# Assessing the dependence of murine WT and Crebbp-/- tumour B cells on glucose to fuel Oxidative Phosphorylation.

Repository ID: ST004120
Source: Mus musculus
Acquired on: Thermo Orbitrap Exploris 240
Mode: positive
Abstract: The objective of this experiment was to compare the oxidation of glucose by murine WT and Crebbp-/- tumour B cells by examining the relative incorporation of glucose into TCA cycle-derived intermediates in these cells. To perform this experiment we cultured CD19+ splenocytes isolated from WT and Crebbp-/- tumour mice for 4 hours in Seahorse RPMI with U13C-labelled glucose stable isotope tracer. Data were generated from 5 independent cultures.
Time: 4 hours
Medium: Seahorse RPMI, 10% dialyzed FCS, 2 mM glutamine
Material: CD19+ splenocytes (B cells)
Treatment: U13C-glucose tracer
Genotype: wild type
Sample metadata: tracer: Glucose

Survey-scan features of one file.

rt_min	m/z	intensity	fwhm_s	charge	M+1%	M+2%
4.94	194.118	8.7e5	9	-	-	-
4.94	194.085	8.2e5	4	-	-	-
4.94	186.124	4.7e5	27	-	-	-
4.96	151.062	8.9e4	12	-	-	-
4.98	104.053	6.4e4	14	-	-	-
5.02	212.088	3.5e5	25	-	-	-
5.02	487.285	6.6e4	102	-	-	-
5.02	100.074	5.7e4	51	-	-	-
5.05	194.118	9.3e5	7	-	-	-
5.05	194.085	8.6e5	9	-	-	-
5.05	316.069	8.1e4	183	-	-	-
5.10	172.116	4.3e5	154	-	-	-
5.10	258.206	4.5e4	70	-	-	-
5.12	186.124	4.7e5	7	-	-	-
5.12	120.066	1.3e5	92	-	-	-
5.12	343.186	5.7e4	39	-	-	-
5.16	98.071	3.9e5	4	-	-	-
5.16	190.107	3.9e5	19	-	-	-
5.16	139.050	1.3e5	17	-	-	-
5.19	205.097	6.0e5	13	-	-	-
5.19	188.071	4.2e5	8	-	-	-
5.21	138.055	9.6e4	14	-	-	-
5.21	172.072	5.2e4	14	-	-	-
5.23	416.185	9.3e4	12	-	-	-
5.24	212.139	5.4e4	8	-	-	-
5.24	189.074	5.4e4	17	-	-	-
5.24	426.182	4.9e4	11	-	-	-
5.26	224.113	7.0e4	12	-	-	-
5.27	194.085	9.2e5	4	-	-	-
5.27	103.087	8.9e5	3	-	-	-
5.27	124.087	3.8e5	7	-	-	-
5.27	101.071	2.7e5	3	-	-	-
5.27	97.076	6.6e4	9	-	-	-
5.27	87.055	6.3e4	15	-	-	-
5.27	136.087	5.2e4	57	-	-	-
5.27	111.092	4.9e4	6	-	-	-
5.29	212.089	3.1e5	25	-	-	-
5.30	405.199	3.2e5	97	-	-	-
5.30	486.281	2.5e5	183	-	-	-
5.30	496.421	4.6e4	104	-	-	-
5.30	243.159	4.5e4	106	-	-	-
5.30	279.232	4.5e4	29	-	-	-
5.32	327.008	9.9e4	199	-	-	-
5.32	90.055	4.5e4	71	-	-	-
5.37	166.086	4.6e4	23	-	-	-
5.38	154.086	5.6e4	74	-	-	-
5.40	118.086	5.8e5	8	-	-	-
5.40	382.201	5.6e5	167	-	-	-
5.40	190.107	4.3e5	14	-	-	-
5.40	244.093	1.4e5	11	-	-	-
5.41	85.076	9.9e5	3	-	-	-
5.41	103.087	7.9e5	3	-	-	-
5.41	455.181	9.3e4	12	-	-	-
5.41	467.147	5.1e4	77	-	-	-
5.43	194.085	1.0e6	9	-	-	-
5.43	98.071	8.4e5	4	-	-	-
5.43	124.087	3.0e5	5	-	-	-
5.43	101.071	1.4e5	5	-	-	-
5.44	445.666	7.8e4	70	-	-	-
5.44	112.051	7.3e4	11	-	-	-
5.46	256.059	6.6e4	56	-	-	-
5.47	118.086	6.3e5	5	-	-	-
5.47	383.205	9.8e4	77	-	-	-
5.47	115.123	4.7e4	7	-	-	-
5.49	315.159	8.3e5	79	-	-	-
5.51	198.124	8.7e4	84	-	-	-
5.51	645.127	8.4e4	101	-	-	-
5.51	166.975	4.7e4	30	-	-	-
5.52	85.076	6.8e5	5	-	-	-
5.52	103.087	5.2e5	4	-	-	-
5.52	98.071	3.5e5	4	-	-	-
5.52	87.055	5.4e4	18	-	-	-
5.54	204.123	6.3e5	6	-	-	-
5.54	425.179	2.2e5	218	-	-	-
5.54	316.162	1.1e5	53	-	-	-
5.54	239.106	7.0e4	8	-	-	-
5.54	212.034	6.9e4	38	-	-	-
5.55	118.086	7.3e5	5	-	-	-
5.55	186.124	5.5e5	13	-	-	-
5.55	550.709	8.9e4	67	-	-	-
5.55	338.342	4.4e4	24	-	-	-
5.57	127.050	1.6e5	20	-	-	-
5.57	405.173	9.0e4	38	-	-	-
5.60	147.092	7.1e5	27	-	-	-
5.62	176.092	6.8e4	86	-	-	-
5.63	125.130	4.7e5	5	-	-	-
5.63	152.057	1.1e5	8	-	-	-
5.63	139.018	4.5e4	28	-	-	-
5.65	85.076	9.2e5	4	-	-	-
5.65	212.115	4.9e4	6	-	-	-
5.66	168.113	4.6e4	48	-	-	-
5.68	215.094	2.6e5	42	-	-	-
5.68	641.685	4.4e4	6	-	-	-
5.69	166.072	3.1e5	6	-	-	-
5.69	339.170	7.8e4	15	-	-	-
5.69	381.188	7.1e4	20	-	-	-
5.69	300.144	5.5e4	42	-	-	-
5.69	579.278	5.4e4	55	-	-	-
5.69	134.081	4.9e4	11	-	-	-
5.71	182.084	1.4e5	4	-	-	-
5.71	173.092	5.3e4	14	-	-	-
5.71	183.138	5.2e4	170	-	-	-
5.71	224.113	5.0e4	11	-	-	-
5.71	229.155	4.7e4	46	-	-	-
5.72	186.124	5.8e5	4	-	-	-
5.72	250.051	5.0e5	90	-	-	-
5.72	236.073	1.8e5	130	-	-	-
5.72	226.993	7.5e4	14	-	-	-
5.72	133.079	7.3e4	7	-	-	-
5.72	209.069	5.5e4	4	-	-	-
5.72	406.189	5.4e4	14	-	-	-
5.72	172.110	5.0e4	103	-	-	-
5.72	628.117	4.7e4	13	-	-	-
5.72	312.144	4.5e4	32	-	-	-
5.72	500.297	4.4e4	6	-	-	-
5.74	212.088	5.6e5	25	-	-	-
5.74	213.123	2.7e5	311	-	-	-
5.74	212.138	1.2e5	23	-	-	-
5.74	410.184	1.0e5	11	-	-	-
5.74	421.200	9.3e4	12	-	-	-
5.74	439.211	6.7e4	69	-	-	-
5.74	279.159	6.6e4	39	-	-	-
5.74	329.280	5.9e4	44	-	-	-
5.74	143.082	5.1e4	46	-	-	-
5.74	214.180	5.0e4	18	-	-	-
5.74	253.180	4.9e4	60	-	-	-
5.74	529.336	4.8e4	14	-	-	-
5.74	268.154	4.4e4	25	-	-	-
5.76	166.072	3.1e5	7	-	-	-
5.76	364.268	2.8e5	14	-	-	-
5.76	126.140	1.6e5	13	-	-	-
5.76	338.228	1.2e5	14	-	-	-
5.76	506.205	8.7e4	19	-	-	-
5.76	196.097	7.8e4	14	-	-	-
5.76	396.169	7.7e4	16	-	-	-
5.76	170.100	7.7e4	17	-	-	-
5.76	130.086	7.7e4	28	-	-	-
5.76	605.134	5.5e4	36	-	-	-
5.76	230.118	4.9e4	33	-	-	-
5.76	513.326	4.9e4	11	-	-	-
5.76	375.171	4.9e4	9	-	-	-
5.76	415.202	4.4e4	13	-	-	-
5.77	85.076	9.6e5	6	-	-	-
5.77	339.621	3.0e5	73	-	-	-
5.77	128.082	1.8e5	34	-	-	-
5.77	72.081	1.5e5	12	-	-	-
5.77	227.139	1.2e5	9	-	-	-
5.77	152.047	1.1e5	71	-	-	-
5.77	212.054	8.4e4	21	-	-	-
5.77	516.414	6.0e4	15	-	-	-
5.77	330.239	5.8e4	7	-	-	-
5.77	507.341	5.4e4	9	-	-	-
5.77	84.044	4.9e4	37	-	-	-
5.77	384.213	4.9e4	60	-	-	-
5.77	236.128	4.8e4	112	-	-	-
5.79	186.124	6.1e5	4	-	-	-
5.79	280.121	2.7e5	14	-	-	-
5.79	105.074	2.5e5	216	-	-	-
5.79	422.184	1.6e5	13	-	-	-
5.79	394.190	1.4e5	12	-	-	-
5.79	505.222	1.3e5	39	1	44	-
5.79	204.114	1.2e5	12	-	-	-
5.79	215.103	8.5e4	19	-	-	-
5.79	438.179	8.2e4	18	-	-	-
5.79	226.995	6.6e4	11	-	-	-
5.79	191.111	5.7e4	31	-	-	-
5.80	508.347	9.0e5	13	1	26	6
5.80	337.224	8.1e5	14	-	-	-
5.80	79.125	2.6e5	11	-	-	-
5.80	578.274	1.8e5	55	-	-	-
5.80	380.174	1.3e5	14	-	-	-
5.80	438.305	1.2e5	10	-	-	-
5.80	336.613	6.5e4	21	-	-	-
5.80	251.091	5.6e4	13	-	-	-
5.80	785.320	5.6e4	8	-	-	-
5.80	741.307	5.0e4	5	-	-	-
5.82	126.134	3.2e5	7	-	-	-
5.82	365.252	1.3e5	11	-	-	-
5.82	126.141	1.2e5	10	-	-	-
5.82	167.163	1.2e5	9	-	-	-
5.82	416.028	1.2e5	75	-	-	-
5.82	96.064	9.6e4	142	-	-	-
5.82	195.123	9.5e4	25	-	-	-
5.82	615.262	8.6e4	7	-	-	-
5.82	326.160	7.2e4	17	-	-	-
5.82	251.054	6.3e4	20	-	-	-
5.82	365.272	5.7e4	13	-	-	-
5.82	126.157	5.7e4	7	-	-	-
5.82	267.195	5.3e4	34	-	-	-
5.82	366.284	4.8e4	7	-	-	-
5.83	627.116	1.2e5	41	1	29	-
5.83	385.197	9.3e4	79	-	-	-
5.83	340.123	9.1e4	10	-	-	-
5.83	336.148	7.4e4	13	-	-	-
5.83	176.128	6.5e4	11	-	-	-
5.85	290.072	6.6e4	19	-	-	-
5.85	184.097	5.3e4	24	-	-	-
5.85	309.181	4.7e4	29	-	-	-
5.85	339.220	4.7e4	7	-	-	-
5.85	126.091	4.5e4	142	-	-	-
